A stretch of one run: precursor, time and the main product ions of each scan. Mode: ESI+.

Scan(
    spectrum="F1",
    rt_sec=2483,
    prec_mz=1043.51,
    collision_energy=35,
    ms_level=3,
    peak_mz=np.array([422.2408,695.4420,792.4324,809.4404,814.4481,832.4196,896.4987,1007.5205,1025.5637,1026.5549]),
    I=np.array([54,68,64,120,65,999,79,60,226,203])
)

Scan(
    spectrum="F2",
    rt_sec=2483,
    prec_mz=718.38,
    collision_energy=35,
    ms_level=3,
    peak_mz=np.array([516.1653,534.2817,551.2319,569.1470,587.1597,629.2750,672.3696,682.3635,690.3766,700.4134]),
    I=np.array([177,600,151,126,168,105,103,317,165,999])
)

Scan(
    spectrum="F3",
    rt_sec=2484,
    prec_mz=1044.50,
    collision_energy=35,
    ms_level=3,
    peak_mz=np.array([623.2512,696.3098,832.3977,833.4355,879.3619,880.5500,897.3448,1009.6312,1026.5104,1027.3582]),
    I=np.array([68,95,353,999,131,114,89,73,242,115])
)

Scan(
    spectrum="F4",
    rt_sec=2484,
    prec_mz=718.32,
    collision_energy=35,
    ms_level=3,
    peak_mz=np.array([498.2056,516.3421,523.3322,534.3726,569.1393,587.3235,629.3419,682.5698,690.4875,700.4102]),
    I=np.array([43,68,37,480,143,136,56,148,128,999])
)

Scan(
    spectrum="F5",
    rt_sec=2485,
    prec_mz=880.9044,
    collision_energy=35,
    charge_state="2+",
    peak_mz=np.array([622.2909,718.3631,719.3604,863.8116,930.5213,1043.4895,1044.5284,1045.6056,1139.6553,1140.5770]),
    I=np.array([237,868,691,275,242,747,999,291,246,483])
)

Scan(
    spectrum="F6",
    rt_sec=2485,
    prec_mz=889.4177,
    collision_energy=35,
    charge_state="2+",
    peak_mz=np.array([637.1572,780.6480,781.3827,829.4432,874.2802,875.6152,1071.9099,1710.5574,1711.6843,1759.2723]),
    I=np.array([371,540,999,401,727,579,246,586,231,260])
)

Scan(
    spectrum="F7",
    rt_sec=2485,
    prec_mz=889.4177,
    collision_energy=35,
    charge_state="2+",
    peak_mz=np.array([765.7859,766.6393,780.8433,781.6667,864.6442,867.3065,871.7787,904.7025,1000.2751,1024.4080]),
    I=np.array([650,322,883,588,481,441,999,324,330,383])
)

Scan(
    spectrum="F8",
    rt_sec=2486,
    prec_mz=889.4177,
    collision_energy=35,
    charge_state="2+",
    peak_mz=np.array([710.4576,727.6838,782.0425,793.0641,866.1532,871.1155,955.9844,982.8408,1013.7911,1700.8596]),
    I=np.array([809,897,928,821,836,742,777,999,755,803])
)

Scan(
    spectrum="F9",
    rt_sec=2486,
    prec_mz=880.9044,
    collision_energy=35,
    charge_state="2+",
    peak_mz=np.array([718.3875,719.3575,720.3287,808.6133,864.4805,1043.5289,1044.5570,1045.4982,1140.5560,1141.5535]),
    I=np.array([686,930,571,525,399,373,922,999,469,509])
)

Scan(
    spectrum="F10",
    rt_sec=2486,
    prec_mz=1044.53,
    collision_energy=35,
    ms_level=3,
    peak_mz=np.array([810.6161,815.4679,832.3451,833.5400,880.4718,897.3408,1008.6472,1009.5999,1026.4741,1027.5183]),
    I=np.array([77,84,379,999,66,74,81,114,406,384])
)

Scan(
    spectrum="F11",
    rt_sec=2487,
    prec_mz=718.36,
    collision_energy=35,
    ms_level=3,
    peak_mz=np.array([498.4034,516.2005,534.3212,541.0554,569.2531,587.2708,672.5021,682.3377,690.4033,700.3430]),
    I=np.array([88,137,492,44,155,97,138,248,152,999])
)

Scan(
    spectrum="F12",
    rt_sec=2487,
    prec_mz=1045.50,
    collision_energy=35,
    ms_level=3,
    peak_mz=np.array([371.6397,399.6013,485.2462,604.2907,832.9205,833.5950,834.4440,880.4926,1027.5713,1028.6208]),
    I=np.array([172,338,167,289,253,785,999,427,604,248])
)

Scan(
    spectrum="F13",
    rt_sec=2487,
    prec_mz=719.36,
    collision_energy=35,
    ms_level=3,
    peak_mz=np.array([516.4282,534.2369,535.2921,552.2847,588.2625,683.1760,690.2629,691.3246,700.2349,701.2487]),
    I=np.array([86,408,324,111,138,198,100,112,219,999])
)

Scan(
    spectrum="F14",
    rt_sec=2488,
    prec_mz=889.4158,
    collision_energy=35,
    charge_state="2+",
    peak_mz=np.array([766.6305,781.8635,830.2781,832.5836,863.9102,871.6335,937.7717,988.9653,1093.2275,1220.2488]),
    I=np.array([503,791,884,486,731,867,999,855,457,536])
)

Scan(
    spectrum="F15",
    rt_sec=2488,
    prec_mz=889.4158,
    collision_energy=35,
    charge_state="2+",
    peak_mz=np.array([767.4514,800.0688,840.3444,871.8552,875.0635,975.3522,1019.5764,1029.0933,1075.6791,1723.5377]),
    I=np.array([834,541,537,609,572,999,698,564,702,523])
)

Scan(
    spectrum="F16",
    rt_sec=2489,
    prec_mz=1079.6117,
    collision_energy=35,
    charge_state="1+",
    peak_mz=np.array([638.3838,764.5313,830.4897,834.4929,847.4937,848.5259,852.6025,865.5182,1061.5414,1062.5671]),
    I=np.array([49,85,61,62,88,76,999,372,129,42])
)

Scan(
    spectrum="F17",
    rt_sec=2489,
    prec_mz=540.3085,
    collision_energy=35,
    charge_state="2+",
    peak_mz=np.array([215.2007,228.0026,316.2513,417.9016,507.4029,531.3442,764.5422,834.5705,852.5740,865.4819]),
    I=np.array([161,166,321,134,173,458,939,501,383,999])
)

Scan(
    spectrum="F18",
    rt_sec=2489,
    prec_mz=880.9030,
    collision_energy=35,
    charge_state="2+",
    peak_mz=np.array([718.5825,719.3983,720.3819,808.8877,864.3058,1043.6035,1044.5439,1045.4641,1046.6166,1141.5747]),
    I=np.array([896,991,837,458,523,394,999,999,697,679])
)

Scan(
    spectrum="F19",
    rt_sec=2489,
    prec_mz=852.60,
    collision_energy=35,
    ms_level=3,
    peak_mz=np.array([391.3777,409.3613,537.4236,594.4791,602.4290,610.3295,620.3815,638.3893,808.5965,834.5501]),
    I=np.array([100,105,147,206,159,114,894,928,208,999])
)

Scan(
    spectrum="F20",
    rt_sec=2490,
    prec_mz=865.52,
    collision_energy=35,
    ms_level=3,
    peak_mz=np.array([592.4977,638.3581,752.2844,803.6224,812.4167,821.4865,830.4887,837.5303,847.5627,848.5137]),
    I=np.array([64,163,96,91,98,147,632,186,999,482])
)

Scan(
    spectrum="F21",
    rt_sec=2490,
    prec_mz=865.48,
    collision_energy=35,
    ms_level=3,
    peak_mz=np.array([558.1879,594.5859,638.4087,752.5625,812.2130,821.4310,830.3847,837.5530,847.7031,848.5435]),
    I=np.array([126,94,158,146,140,92,914,294,999,988])
)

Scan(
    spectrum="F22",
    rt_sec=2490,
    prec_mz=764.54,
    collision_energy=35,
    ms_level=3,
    peak_mz=np.array([409.4502,537.3281,650.7195,651.5621,720.6237,729.5176,730.5169,736.4949,746.4577,747.5374]),
    I=np.array([56,193,61,135,68,276,163,368,999,337])
)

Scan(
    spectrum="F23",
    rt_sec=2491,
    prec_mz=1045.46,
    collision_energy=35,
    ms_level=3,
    peak_mz=np.array([775.1530,810.4210,816.5690,817.6296,833.5170,834.4073,992.5978,993.6072,1027.5969,1028.5420]),
    I=np.array([135,132,187,119,744,999,124,142,193,142])
)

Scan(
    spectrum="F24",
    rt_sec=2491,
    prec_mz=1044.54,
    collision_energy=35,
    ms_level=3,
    peak_mz=np.array([538.8961,793.3529,815.3413,832.5673,833.5370,835.5905,897.5547,1009.5398,1026.6752,1027.7208]),
    I=np.array([86,118,186,358,999,114,97,135,444,132])
)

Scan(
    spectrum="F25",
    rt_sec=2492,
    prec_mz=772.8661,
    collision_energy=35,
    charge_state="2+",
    peak_mz=np.array([406.1786,605.3621,616.2530,697.9228,718.3625,809.4102,827.4308,929.4697,940.4578,1139.6085]),
    I=np.array([109,150,201,100,999,89,990,344,153,347])
)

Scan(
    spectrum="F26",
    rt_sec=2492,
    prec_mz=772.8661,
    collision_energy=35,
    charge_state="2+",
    peak_mz=np.array([605.3975,616.3976,718.3286,827.4063,828.3686,929.4383,940.4904,1139.5652,1142.4399,1412.6505]),
    I=np.array([107,241,999,935,105,318,133,310,121,95])
)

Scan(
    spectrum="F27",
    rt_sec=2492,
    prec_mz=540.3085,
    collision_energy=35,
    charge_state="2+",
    peak_mz=np.array([215.1252,227.9774,316.2579,507.4517,527.3973,531.3458,764.5622,834.5566,852.5806,865.4970]),
    I=np.array([186,150,297,167,125,435,714,468,477,999])
)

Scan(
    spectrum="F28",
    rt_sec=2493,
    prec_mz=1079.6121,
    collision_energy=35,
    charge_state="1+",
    peak_mz=np.array([638.5219,764.5803,830.4735,834.6804,847.5852,848.5312,852.5341,865.5231,1061.4938,1062.5216]),
    I=np.array([57,89,69,43,93,110,999,425,136,44])
)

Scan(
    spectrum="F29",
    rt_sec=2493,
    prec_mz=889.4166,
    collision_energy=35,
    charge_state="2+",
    peak_mz=np.array([766.0073,845.0038,846.6638,857.1465,864.9643,875.1336,970.6599,981.2645,1021.5508,1045.4343]),
    I=np.array([582,332,352,999,360,301,546,446,435,565])
)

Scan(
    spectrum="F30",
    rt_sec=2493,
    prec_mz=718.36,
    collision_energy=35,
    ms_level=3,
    peak_mz=np.array([516.3016,534.3511,551.1961,569.2945,586.9102,629.2851,672.2384,682.2501,690.4825,700.4070]),
    I=np.array([133,506,104,270,73,102,56,283,109,999])
)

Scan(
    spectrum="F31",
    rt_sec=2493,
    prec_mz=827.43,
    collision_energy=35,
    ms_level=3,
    peak_mz=np.array([466.2078,549.1050,565.9800,599.4642,616.3998,677.3997,678.3500,695.4103,793.5516,810.4250]),
    I=np.array([85,104,122,185,999,257,87,309,106,950])
)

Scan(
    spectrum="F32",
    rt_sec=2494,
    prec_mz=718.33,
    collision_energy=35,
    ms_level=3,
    peak_mz=np.array([498.3708,516.2730,534.2391,551.2402,569.2092,587.4426,603.3585,682.3091,690.2164,700.3815]),
    I=np.array([76,108,619,80,163,79,81,280,135,999])
)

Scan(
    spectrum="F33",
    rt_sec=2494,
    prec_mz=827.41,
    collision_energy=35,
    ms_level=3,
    peak_mz=np.array([422.3901,462.4019,566.3278,598.3155,616.4156,677.4705,695.3300,791.6733,809.5752,810.5706]),
    I=np.array([125,104,105,79,999,141,361,74,250,651])
)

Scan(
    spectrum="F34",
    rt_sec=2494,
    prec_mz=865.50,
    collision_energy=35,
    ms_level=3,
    peak_mz=np.array([558.3868,636.6132,638.4563,736.5880,752.5123,829.4440,830.5195,837.5649,847.4926,848.5778]),
    I=np.array([86,102,198,88,137,91,593,282,700,999])
)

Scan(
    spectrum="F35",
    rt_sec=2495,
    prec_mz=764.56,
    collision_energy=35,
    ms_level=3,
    peak_mz=np.array([409.3454,537.4717,635.6569,651.3961,720.6246,729.4755,730.3847,736.5574,746.4434,747.4708]),
    I=np.array([100,137,152,142,131,384,164,195,999,469])
)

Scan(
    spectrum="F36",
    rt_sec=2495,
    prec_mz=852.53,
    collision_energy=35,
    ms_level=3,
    peak_mz=np.array([407.1304,502.3105,575.5980,576.4261,610.5641,620.5121,621.5051,638.3166,808.4783,834.5010]),
    I=np.array([128,131,144,190,247,797,130,887,135,999])
)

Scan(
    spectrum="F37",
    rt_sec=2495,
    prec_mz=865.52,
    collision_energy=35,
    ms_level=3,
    peak_mz=np.array([537.4770,638.4904,736.6636,752.5380,821.8108,829.9645,830.6909,837.7115,847.5208,848.4451]),
    I=np.array([99,217,157,86,85,82,310,256,822,999])
)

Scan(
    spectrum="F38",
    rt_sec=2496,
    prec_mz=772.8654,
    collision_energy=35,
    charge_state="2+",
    peak_mz=np.array([616.4047,700.3878,718.3903,827.4153,929.5353,940.5441,1139.6036,1142.6626,1283.7294,1412.6360]),
    I=np.array([205,93,999,991,378,98,330,132,99,105])
)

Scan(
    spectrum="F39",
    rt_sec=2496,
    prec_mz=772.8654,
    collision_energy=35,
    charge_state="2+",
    peak_mz=np.array([605.3813,616.3901,697.9957,718.3399,719.4749,827.4181,828.5052,929.4207,940.5371,1139.5474]),
    I=np.array([107,196,104,927,111,999,138,350,125,313])
)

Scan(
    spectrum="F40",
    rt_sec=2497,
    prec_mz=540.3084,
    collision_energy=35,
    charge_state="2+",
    peak_mz=np.array([215.1969,228.0495,316.1669,507.3856,518.2911,531.3050,764.4575,834.5677,852.5349,865.4936]),
    I=np.array([175,116,283,166,108,617,754,415,417,999])
)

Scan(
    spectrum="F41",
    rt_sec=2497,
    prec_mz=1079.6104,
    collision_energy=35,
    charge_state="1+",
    peak_mz=np.array([638.4440,764.5262,830.4626,834.4287,847.5922,848.5315,852.6396,865.4824,1061.5930,1062.6637]),
    I=np.array([47,76,63,57,76,89,999,415,156,60])
)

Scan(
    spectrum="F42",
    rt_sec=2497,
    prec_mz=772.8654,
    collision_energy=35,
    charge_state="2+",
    peak_mz=np.array([605.3321,616.3273,718.3648,719.3704,827.4091,828.4440,929.3967,930.4836,1139.5775,1140.5793]),
    I=np.array([108,203,999,460,982,460,270,136,259,215])
)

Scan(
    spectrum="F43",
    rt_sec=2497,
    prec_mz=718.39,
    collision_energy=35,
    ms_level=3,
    peak_mz=np.array([516.3337,534.3920,551.2468,569.2191,587.4705,603.3481,629.2929,682.3426,690.4756,700.3106]),
    I=np.array([168,559,113,186,133,99,86,247,186,999])
)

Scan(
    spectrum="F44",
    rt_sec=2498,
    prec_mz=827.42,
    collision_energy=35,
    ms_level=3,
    peak_mz=np.array([422.2474,484.3572,599.4054,616.3983,660.2929,677.4216,695.5318,791.4512,809.5523,810.4517]),
    I=np.array([77,61,119,999,137,230,357,59,314,589])
)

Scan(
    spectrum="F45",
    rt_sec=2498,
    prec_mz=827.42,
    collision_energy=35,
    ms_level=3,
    peak_mz=np.array([422.3398,549.3810,599.3178,616.3517,677.4141,678.4019,695.3317,792.5190,809.5388,810.3690]),
    I=np.array([107,114,113,999,167,157,262,120,188,737])
)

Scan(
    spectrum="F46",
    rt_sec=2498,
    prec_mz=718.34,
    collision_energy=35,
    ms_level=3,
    peak_mz=np.array([498.3126,516.1240,534.3368,569.1975,587.3101,601.2580,672.4317,682.4125,690.5065,700.3843]),
    I=np.array([63,230,647,113,110,55,65,274,150,999])
)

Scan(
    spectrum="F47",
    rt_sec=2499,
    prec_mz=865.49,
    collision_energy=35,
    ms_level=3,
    peak_mz=np.array([520.3906,638.4573,702.7379,736.9807,752.5911,829.8112,830.5611,837.5237,847.4418,848.5271]),
    I=np.array([100,209,109,105,162,110,871,409,992,999])
)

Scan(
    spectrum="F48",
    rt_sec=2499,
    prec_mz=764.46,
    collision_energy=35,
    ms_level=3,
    peak_mz=np.array([537.4295,651.4490,702.8593,712.5779,720.7455,729.5684,730.3615,736.6102,746.4407,747.3658]),
    I=np.array([167,103,48,44,70,187,141,366,999,262])
)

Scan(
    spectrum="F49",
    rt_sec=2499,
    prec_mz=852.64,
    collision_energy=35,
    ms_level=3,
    peak_mz=np.array([391.3054,409.2912,493.3691,537.3677,576.4100,594.3984,620.4312,638.4850,808.5854,834.5725]),
    I=np.array([84,85,104,205,92,151,824,999,235,911])
)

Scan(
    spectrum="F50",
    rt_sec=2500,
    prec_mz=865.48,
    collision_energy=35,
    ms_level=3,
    peak_mz=np.array([638.4882,736.5182,768.2637,812.7751,821.4383,830.3168,831.6729,837.4216,847.5455,848.4938]),
    I=np.array([79,148,93,183,187,748,89,231,999,588])
)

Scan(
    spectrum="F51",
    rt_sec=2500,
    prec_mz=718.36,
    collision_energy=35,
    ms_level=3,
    peak_mz=np.array([498.2251,516.3411,534.3915,569.2610,587.2723,629.3178,672.2565,682.3941,690.5304,700.2937]),
    I=np.array([70,257,578,147,110,91,144,393,75,999])
)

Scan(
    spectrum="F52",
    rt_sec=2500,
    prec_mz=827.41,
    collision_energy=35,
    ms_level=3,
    peak_mz=np.array([566.3732,599.3792,616.3564,660.4376,677.4810,695.5401,792.5095,793.4036,809.4952,810.5270]),
    I=np.array([77,113,999,90,165,265,116,80,209,710])
)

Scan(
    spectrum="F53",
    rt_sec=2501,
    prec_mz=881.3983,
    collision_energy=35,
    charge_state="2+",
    peak_mz=np.array([605.3309,622.2543,718.4026,807.5328,832.4157,929.5494,1026.5510,1043.4657,1044.5690,1139.5244]),
    I=np.array([187,159,999,177,269,388,169,787,514,476])
)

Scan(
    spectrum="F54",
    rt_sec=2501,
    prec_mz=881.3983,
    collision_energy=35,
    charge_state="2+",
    peak_mz=np.array([623.2657,718.3556,833.4639,863.3783,929.4871,1026.5051,1043.5432,1044.5402,1139.5210,1140.6782]),
    I=np.array([146,999,157,182,310,145,461,824,391,208])
)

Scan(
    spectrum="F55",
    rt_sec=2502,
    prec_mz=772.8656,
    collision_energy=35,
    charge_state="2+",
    peak_mz=np.array([605.3452,616.3057,697.8098,718.4145,755.2718,827.4051,929.4545,940.5825,1139.5300,1412.6031]),
    I=np.array([74,199,99,999,64,913,263,150,330,106])
)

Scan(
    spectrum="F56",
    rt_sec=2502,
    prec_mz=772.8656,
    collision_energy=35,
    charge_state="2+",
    peak_mz=np.array([605.3351,616.3268,697.9343,718.3481,719.3675,755.1885,827.4240,929.4358,940.5864,1139.5737]),
    I=np.array([108,246,95,999,137,105,944,321,108,281])
)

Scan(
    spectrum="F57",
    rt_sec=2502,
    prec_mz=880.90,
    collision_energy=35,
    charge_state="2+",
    peak_mz=np.array([605.3188,622.2051,718.4197,807.6235,832.5222,862.8247,929.4775,1025.5002,1043.5938,1139.6404]),
    I=np.array([177,273,976,245,268,302,236,263,999,596])
)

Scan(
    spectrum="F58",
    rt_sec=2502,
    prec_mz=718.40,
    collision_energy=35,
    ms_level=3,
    peak_mz=np.array([516.2348,534.3477,569.3340,587.2154,603.3260,605.4258,629.1537,654.4359,682.3111,700.3791]),
    I=np.array([48,439,111,116,70,39,67,55,142,999])
)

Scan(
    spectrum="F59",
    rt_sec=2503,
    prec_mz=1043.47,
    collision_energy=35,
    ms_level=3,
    peak_mz=np.array([586.9250,604.4032,678.3203,832.3702,860.4508,861.4088,862.6040,879.6168,1025.5830,1026.5281]),
    I=np.array([107,161,92,999,120,224,103,166,267,154])
)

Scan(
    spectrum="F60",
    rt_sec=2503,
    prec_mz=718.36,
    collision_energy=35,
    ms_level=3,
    peak_mz=np.array([516.2649,534.3304,551.0497,569.3008,587.2985,629.2518,672.0455,682.3137,690.5270,700.3303]),
    I=np.array([88,602,84,126,75,79,55,231,143,999])
)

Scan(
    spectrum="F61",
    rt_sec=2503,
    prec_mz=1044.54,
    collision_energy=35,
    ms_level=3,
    peak_mz=np.array([566.0663,599.3310,605.2424,677.2638,810.3650,815.4570,832.7292,833.4382,897.4727,1026.6200]),
    I=np.array([119,126,79,68,102,114,213,999,70,390])
)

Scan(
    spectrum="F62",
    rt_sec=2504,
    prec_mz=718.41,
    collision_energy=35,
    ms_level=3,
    peak_mz=np.array([516.5059,523.1032,534.3455,551.0541,603.4301,672.5772,682.2629,689.5272,690.4615,700.3084]),
    I=np.array([152,62,459,123,117,141,315,141,142,999])
)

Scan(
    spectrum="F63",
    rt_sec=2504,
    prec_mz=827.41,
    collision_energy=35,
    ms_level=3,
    peak_mz=np.array([405.5296,422.4962,484.2406,537.3380,598.3896,599.3311,616.4113,678.5081,695.5257,810.2927]),
    I=np.array([90,128,120,91,127,236,999,99,246,653])
)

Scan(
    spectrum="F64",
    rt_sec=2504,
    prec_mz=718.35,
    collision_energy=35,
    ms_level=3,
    peak_mz=np.array([516.3594,533.5363,534.2812,551.0106,569.3223,587.2515,647.5538,682.5573,690.3178,700.4561]),
    I=np.array([263,70,743,132,103,107,94,202,181,999])
)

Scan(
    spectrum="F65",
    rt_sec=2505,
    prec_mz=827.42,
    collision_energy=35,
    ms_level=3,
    peak_mz=np.array([422.3931,484.3367,566.3231,599.3969,616.3595,660.4139,677.4112,695.2816,809.4921,810.4741]),
    I=np.array([138,61,58,171,999,146,230,232,209,638])
)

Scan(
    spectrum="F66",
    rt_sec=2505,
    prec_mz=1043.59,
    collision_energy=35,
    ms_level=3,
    peak_mz=np.array([311.9146,677.1760,791.5206,814.4193,832.5387,878.5056,972.7855,1009.6332,1025.6338,1026.3691]),
    I=np.array([351,273,248,602,999,469,351,291,615,448])
)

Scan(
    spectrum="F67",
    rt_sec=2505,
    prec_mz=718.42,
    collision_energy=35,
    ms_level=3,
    peak_mz=np.array([470.5191,515.6290,534.2680,569.6672,587.2980,647.4380,672.3572,682.3642,690.3307,700.4045]),
    I=np.array([66,77,820,77,151,164,138,571,267,999])
)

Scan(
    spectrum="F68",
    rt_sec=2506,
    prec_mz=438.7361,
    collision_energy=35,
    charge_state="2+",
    peak_mz=np.array([188.0101,205.0257,211.1240,326.2918,415.2842,416.1817,429.8246,462.3852,672.4409,673.4836]),
    I=np.array([135,282,37,84,385,26,130,440,999,102])
)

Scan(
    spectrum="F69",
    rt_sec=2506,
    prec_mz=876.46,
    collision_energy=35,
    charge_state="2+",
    peak_mz=np.array([415.1450,462.2847,616.3858,672.4624,728.4304,858.6967,860.5117,1023.5588,1024.6434,1135.6423]),
    I=np.array([330,325,226,405,249,430,745,999,338,211])
)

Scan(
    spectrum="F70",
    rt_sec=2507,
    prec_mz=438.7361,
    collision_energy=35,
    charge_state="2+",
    peak_mz=np.array([188.0560,205.0000,326.2581,415.2860,416.2546,429.9458,462.2696,463.3495,672.4323,673.5051]),
    I=np.array([135,303,90,391,104,133,447,114,999,341])
)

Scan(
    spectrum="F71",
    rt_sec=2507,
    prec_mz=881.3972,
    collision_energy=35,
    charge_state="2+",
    peak_mz=np.array([605.2759,718.3792,807.6266,832.5053,863.3199,929.4651,1043.4517,1044.4780,1139.4542,1140.5503]),
    I=np.array([144,999,243,191,256,329,530,465,406,210])
)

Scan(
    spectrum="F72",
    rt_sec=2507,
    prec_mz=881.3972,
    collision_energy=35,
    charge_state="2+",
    peak_mz=np.array([605.3619,622.2918,623.2320,718.3544,719.3242,929.4466,1043.5201,1044.4729,1139.5488,1140.5334]),
    I=np.array([219,168,165,999,187,418,506,914,518,236])
)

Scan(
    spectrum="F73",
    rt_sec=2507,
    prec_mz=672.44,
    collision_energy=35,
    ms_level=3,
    peak_mz=np.array([443.1880,526.2524,544.2713,553.3401,596.4831,610.4169,628.4726,636.3424,644.4362,654.4777]),
    I=np.array([96,104,74,95,77,64,166,353,88,999])
)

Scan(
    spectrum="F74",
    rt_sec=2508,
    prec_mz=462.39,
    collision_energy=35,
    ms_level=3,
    peak_mz=np.array([230.1679,333.9078,343.3024,361.3063,382.0082,400.2865,414.3206,418.2694,426.2818,444.2694]),
    I=np.array([412,89,213,131,68,157,238,269,266,999])
)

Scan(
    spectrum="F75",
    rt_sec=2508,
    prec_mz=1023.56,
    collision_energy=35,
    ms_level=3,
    peak_mz=np.array([462.2583,502.4179,519.3728,616.4461,728.7118,745.1361,763.4530,891.5981,909.5508,1005.6284]),
    I=np.array([94,73,68,999,57,66,283,42,124,501])
)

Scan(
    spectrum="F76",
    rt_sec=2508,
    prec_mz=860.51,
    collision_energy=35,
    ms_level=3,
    peak_mz=np.array([252.2201,365.4628,462.3384,591.6099,609.5620,616.3794,746.4649,842.4059]),
    I=np.array([102,27,54,38,26,999,35,35])
)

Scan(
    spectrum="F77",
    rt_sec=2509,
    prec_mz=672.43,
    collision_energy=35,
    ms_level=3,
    peak_mz=np.array([422.3190,440.4345,443.2034,526.3212,544.3162,553.3249,596.5276,628.5234,636.4687,654.4066]),
    I=np.array([58,89,104,62,106,76,115,170,345,999])
)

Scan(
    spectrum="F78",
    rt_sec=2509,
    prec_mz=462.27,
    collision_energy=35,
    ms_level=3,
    peak_mz=np.array([213.1743,230.1313,334.1754,343.2140,361.2634,400.3272,414.2997,418.3554,426.2950,444.3535]),
    I=np.array([100,410,132,92,130,154,164,230,312,999])
)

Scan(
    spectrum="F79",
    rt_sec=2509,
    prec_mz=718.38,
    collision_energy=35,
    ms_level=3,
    peak_mz=np.array([480.4241,498.2399,516.4479,534.3407,551.1688,569.3821,587.1032,682.1949,690.3285,700.3987]),
    I=np.array([64,64,64,535,81,154,61,155,132,999])
)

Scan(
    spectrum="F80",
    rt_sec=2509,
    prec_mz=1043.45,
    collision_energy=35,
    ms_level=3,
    peak_mz=np.array([320.1519,531.4548,732.8464,764.1105,796.0365,814.6617,832.3246,878.5151,1007.5671,1026.6213]),
    I=np.array([101,110,68,72,74,76,999,171,73,171])
)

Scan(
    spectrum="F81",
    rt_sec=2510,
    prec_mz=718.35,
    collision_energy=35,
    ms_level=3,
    peak_mz=np.array([498.2779,516.2780,531.9603,534.2650,569.0095,587.2886,672.5443,682.2220,690.4704,700.3757]),
    I=np.array([66,96,66,440,144,106,83,186,171,999])
)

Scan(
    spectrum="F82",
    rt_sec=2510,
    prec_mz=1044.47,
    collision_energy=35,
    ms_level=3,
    peak_mz=np.array([484.3546,549.4348,678.4945,747.2756,810.6125,832.5771,833.4126,879.0175,1025.5898,1026.6042]),
    I=np.array([110,106,224,170,148,333,999,119,126,460])
)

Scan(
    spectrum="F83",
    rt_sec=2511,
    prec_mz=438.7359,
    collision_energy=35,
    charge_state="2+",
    peak_mz=np.array([188.0849,205.0326,211.0679,229.0724,326.1948,415.3171,429.8034,462.3093,672.4012,673.4911]),
    I=np.array([144,245,26,30,72,412,93,457,999,111])
)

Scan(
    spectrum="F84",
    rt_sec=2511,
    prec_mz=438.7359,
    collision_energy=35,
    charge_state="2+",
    peak_mz=np.array([188.0055,205.0062,326.3060,415.2744,416.2291,430.0020,462.3110,463.2585,672.4319,673.5067]),
    I=np.array([157,296,82,461,87,112,472,123,999,283])
)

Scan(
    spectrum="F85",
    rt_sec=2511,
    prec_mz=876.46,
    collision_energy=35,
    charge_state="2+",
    peak_mz=np.array([415.2565,444.3641,462.3217,546.3870,654.4725,672.3774,858.4310,860.4651,1023.5410,1024.5884]),
    I=np.array([652,187,365,218,286,878,999,340,612,287])
)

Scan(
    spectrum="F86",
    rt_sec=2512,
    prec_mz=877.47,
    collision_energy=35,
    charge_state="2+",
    peak_mz=np.array([415.2667,444.2706,462.3008,654.4708,672.4246,673.5186,858.5331,859.4970,860.5193,1024.6045]),
    I=np.array([661,350,846,259,999,316,966,724,277,475])
)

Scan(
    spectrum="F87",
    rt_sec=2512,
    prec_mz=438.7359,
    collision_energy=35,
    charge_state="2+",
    peak_mz=np.array([187.9906,205.0370,326.2607,415.2994,416.2952,462.3131,463.3120,672.4242,673.4566,674.4785]),
    I=np.array([179,302,225,370,284,342,343,458,999,299])
)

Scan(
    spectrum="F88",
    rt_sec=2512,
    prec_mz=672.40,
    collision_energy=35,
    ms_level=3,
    peak_mz=np.array([422.3516,440.3530,443.2286,544.3372,553.4318,610.3548,628.5009,636.3909,654.4049,655.4315]),
    I=np.array([81,140,94,68,68,98,187,276,999,66])
)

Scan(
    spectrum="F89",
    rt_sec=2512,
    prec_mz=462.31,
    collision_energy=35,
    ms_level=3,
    peak_mz=np.array([212.9457,230.2079,343.1743,361.1082,382.0577,400.1359,414.3760,418.2298,426.3076,444.3570]),
    I=np.array([49,263,176,141,44,127,134,299,300,999])
)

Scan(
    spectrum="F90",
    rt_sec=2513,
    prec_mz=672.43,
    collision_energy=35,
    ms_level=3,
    peak_mz=np.array([425.2904,440.3698,443.1819,596.5502,610.5316,628.5099,636.3561,637.2767,644.3693,654.4146]),
    I=np.array([68,111,156,134,84,150,296,73,68,999])
)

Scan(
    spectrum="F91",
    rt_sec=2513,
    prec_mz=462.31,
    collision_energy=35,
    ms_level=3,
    peak_mz=np.array([230.2232,334.0461,343.2690,361.1393,374.3607,400.2827,414.2647,418.2654,426.1801,444.2576]),
    I=np.array([365,112,155,167,67,159,138,302,447,999])
)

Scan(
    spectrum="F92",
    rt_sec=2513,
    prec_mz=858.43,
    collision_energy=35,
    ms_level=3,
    peak_mz=np.array([415.5716,441.0530,608.1739,629.4050,636.6811,668.1516,730.5101,778.6191,814.3345,840.5579]),
    I=np.array([347,369,693,465,459,358,251,458,272,999])
)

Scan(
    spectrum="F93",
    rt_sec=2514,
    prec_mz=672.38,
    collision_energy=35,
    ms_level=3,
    peak_mz=np.array([440.2529,443.1882,481.2430,544.4606,553.3469,571.6356,596.3970,628.3980,636.6142,654.4568]),
    I=np.array([94,59,57,181,107,77,169,172,226,999])
)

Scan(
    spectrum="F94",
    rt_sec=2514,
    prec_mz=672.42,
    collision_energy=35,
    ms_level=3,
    peak_mz=np.array([440.2298,444.4979,526.1953,544.2693,553.5579,559.5786,610.2872,628.4609,636.6428,654.4294]),
    I=np.array([186,167,183,367,253,163,197,262,346,999])
)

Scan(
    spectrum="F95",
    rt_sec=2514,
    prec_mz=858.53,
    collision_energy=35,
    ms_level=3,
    peak_mz=np.array([368.2201,399.0837,415.0909,426.1186,512.4933,568.2116,730.3951,814.5562,822.3387,840.5356]),
    I=np.array([293,194,436,142,134,174,319,481,275,999])
)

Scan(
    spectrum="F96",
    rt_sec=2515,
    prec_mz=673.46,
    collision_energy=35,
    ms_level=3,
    peak_mz=np.array([426.1674,440.9390,444.2357,527.3428,554.2634,597.4897,629.4323,637.4190,645.3116,655.4791]),
    I=np.array([58,118,103,70,92,117,111,390,108,999])
)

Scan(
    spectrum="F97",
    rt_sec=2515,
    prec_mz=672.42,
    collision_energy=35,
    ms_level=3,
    peak_mz=np.array([294.1499,516.5288,526.3079,544.3028,592.5604,596.6282,628.5275,636.5679,644.6148,654.5295]),
    I=np.array([97,99,140,113,109,96,204,417,87,999])
)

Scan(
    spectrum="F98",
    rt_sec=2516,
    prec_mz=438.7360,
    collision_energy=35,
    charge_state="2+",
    peak_mz=np.array([188.1048,205.0153,229.1887,326.1972,415.2702,420.9905,429.7896,462.2926,672.4208,673.5623]),
    I=np.array([134,219,46,120,400,31,107,481,999,100])
)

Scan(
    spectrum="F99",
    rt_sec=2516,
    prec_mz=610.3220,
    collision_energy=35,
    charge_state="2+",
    peak_mz=np.array([525.4899,526.5287,561.0417,805.4654,1049.5737,1050.7582]),
    I=np.array([999,28,21,67,76,26])
)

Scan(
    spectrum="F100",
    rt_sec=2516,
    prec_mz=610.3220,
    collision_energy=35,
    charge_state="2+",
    peak_mz=np.array([525.5683,526.4814,805.4768,806.5302,1049.6221,1050.6055]),
    I=np.array([999,28,69,24,80,34])
)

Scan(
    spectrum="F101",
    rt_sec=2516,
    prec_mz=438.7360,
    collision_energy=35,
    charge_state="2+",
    peak_mz=np.array([188.0665,204.9845,326.3054,415.2424,416.3228,429.9666,462.2579,463.3074,672.4628,673.4140]),
    I=np.array([154,264,191,482,99,150,520,101,999,341])
)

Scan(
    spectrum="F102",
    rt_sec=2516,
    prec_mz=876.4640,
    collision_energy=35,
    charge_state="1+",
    peak_mz=np.array([415.3256,444.3582,462.3634,546.4258,654.3912,672.4467,728.3823,840.3743,858.4816,860.5447]),
    I=np.array([327,215,425,181,153,600,143,185,999,379])
)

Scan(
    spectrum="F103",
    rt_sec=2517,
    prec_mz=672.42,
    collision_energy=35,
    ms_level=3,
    peak_mz=np.array([443.2051,526.1034,544.3265,553.3240,596.6252,628.3359,636.4517,637.4443,644.4898,654.4443]),
    I=np.array([131,72,94,64,163,91,397,63,67,999])
)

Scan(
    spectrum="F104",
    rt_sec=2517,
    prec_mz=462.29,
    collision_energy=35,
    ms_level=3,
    peak_mz=np.array([213.0532,230.2152,316.0534,343.2119,361.3797,414.3268,418.4370,425.4842,426.2943,444.3108]),
    I=np.array([138,231,103,172,117,275,291,112,292,999])
)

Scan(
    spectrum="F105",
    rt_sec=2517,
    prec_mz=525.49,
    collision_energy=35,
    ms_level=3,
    peak_mz=np.array([217.0708,245.0338,246.0816,333.2708,403.3452,461.0253,471.2797,476.8720,480.3643,516.6224]),
    I=np.array([472,999,37,221,460,51,83,164,155,57])
)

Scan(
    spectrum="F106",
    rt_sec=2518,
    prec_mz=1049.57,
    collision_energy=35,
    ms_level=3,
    peak_mz=np.array([446.3048,570.3912,579.2563,657.8279,717.5327,774.4907,805.4629,902.6604,1013.6021,1031.7024]),
    I=np.array([181,218,317,247,561,432,999,715,133,207])
)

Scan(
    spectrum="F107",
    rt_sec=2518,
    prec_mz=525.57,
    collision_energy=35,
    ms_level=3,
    peak_mz=np.array([217.1714,245.0238,246.1673,333.2755,403.4506,425.4650,471.3024,477.1824,480.2892,516.4444]),
    I=np.array([684,999,153,216,826,67,68,134,171,96])
)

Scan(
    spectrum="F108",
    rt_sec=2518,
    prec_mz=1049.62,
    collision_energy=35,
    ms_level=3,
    peak_mz=np.array([471.1345,641.0683,658.4541,689.4199,717.3280,774.7390,805.5802,884.7280,902.5071,1031.5654]),
    I=np.array([140,86,150,101,355,109,440,86,999,152])
)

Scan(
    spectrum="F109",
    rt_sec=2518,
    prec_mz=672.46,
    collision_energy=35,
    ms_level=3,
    peak_mz=np.array([422.3787,440.3666,443.1713,553.3238,596.3594,610.5809,628.4810,636.3987,644.3889,654.3993]),
    I=np.array([102,99,147,78,78,72,210,329,89,999])
)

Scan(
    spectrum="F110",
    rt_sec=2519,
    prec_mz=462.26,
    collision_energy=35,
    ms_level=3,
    peak_mz=np.array([213.2687,230.1278,334.0307,361.2044,401.2786,414.4419,417.3069,418.2855,426.2798,444.2805]),
    I=np.array([76,287,94,88,77,171,65,186,367,999])
)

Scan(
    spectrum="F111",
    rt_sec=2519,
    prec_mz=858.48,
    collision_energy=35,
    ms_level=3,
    peak_mz=np.array([318.7710,415.3561,480.4510,528.2396,563.0384,654.5951,701.4326,814.2910,817.4628,840.4655]),
    I=np.array([177,629,330,169,260,230,212,496,554,999])
)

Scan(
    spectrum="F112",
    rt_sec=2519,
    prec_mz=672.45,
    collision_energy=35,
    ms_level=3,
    peak_mz=np.array([324.4990,342.3827,412.4022,418.3129,553.5764,610.5682,635.9961,636.7053,643.8640,654.4805]),
    I=np.array([314,695,348,356,659,549,766,513,491,999])
)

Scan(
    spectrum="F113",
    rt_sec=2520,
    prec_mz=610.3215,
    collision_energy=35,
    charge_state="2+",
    peak_mz=np.array([525.4588,560.9774,805.5139,1049.5372,1050.5413]),
    I=np.array([999,28,81,92,25])
)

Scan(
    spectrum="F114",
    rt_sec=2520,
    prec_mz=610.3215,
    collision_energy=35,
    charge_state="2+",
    peak_mz=np.array([525.5262,526.4303,561.0131,805.4919,806.4920,1049.5691,1050.5723]),
    I=np.array([999,47,22,75,24,87,43])
)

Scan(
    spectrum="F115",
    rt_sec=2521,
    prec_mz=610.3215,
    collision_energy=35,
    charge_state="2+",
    peak_mz=np.array([525.5695,526.4105,561.1106,805.5220,806.5759,1049.5518,1050.5100]),
    I=np.array([999,130,23,67,25,73,46])
)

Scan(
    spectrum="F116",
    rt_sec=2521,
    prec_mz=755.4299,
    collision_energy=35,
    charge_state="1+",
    peak_mz=np.array([454.3080,507.2256,525.2883,544.3948,585.3965,596.3765,606.4398,607.2325,624.3489,737.4103]),
    I=np.array([47,26,93,27,612,33,28,38,999,134])
)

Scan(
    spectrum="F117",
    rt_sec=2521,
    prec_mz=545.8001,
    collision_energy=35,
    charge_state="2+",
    peak_mz=np.array([460.9020,462.2834,676.4160,920.5174]),
    I=np.array([999,22,44,110])
)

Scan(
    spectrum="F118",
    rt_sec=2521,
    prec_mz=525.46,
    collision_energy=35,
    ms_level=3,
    peak_mz=np.array([217.1601,245.1663,246.1927,333.3569,403.3392,471.3384,476.7836,480.3674,516.2360,516.8991]),
    I=np.array([435,999,65,138,552,86,89,191,165,79])
)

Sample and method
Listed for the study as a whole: food metagenome, blank sample
Instrument: LTQ-FT (Thermo Fisher Scientific)
Sample: food: Lactic acid bacteria beverages; organism: food metagenome
Study: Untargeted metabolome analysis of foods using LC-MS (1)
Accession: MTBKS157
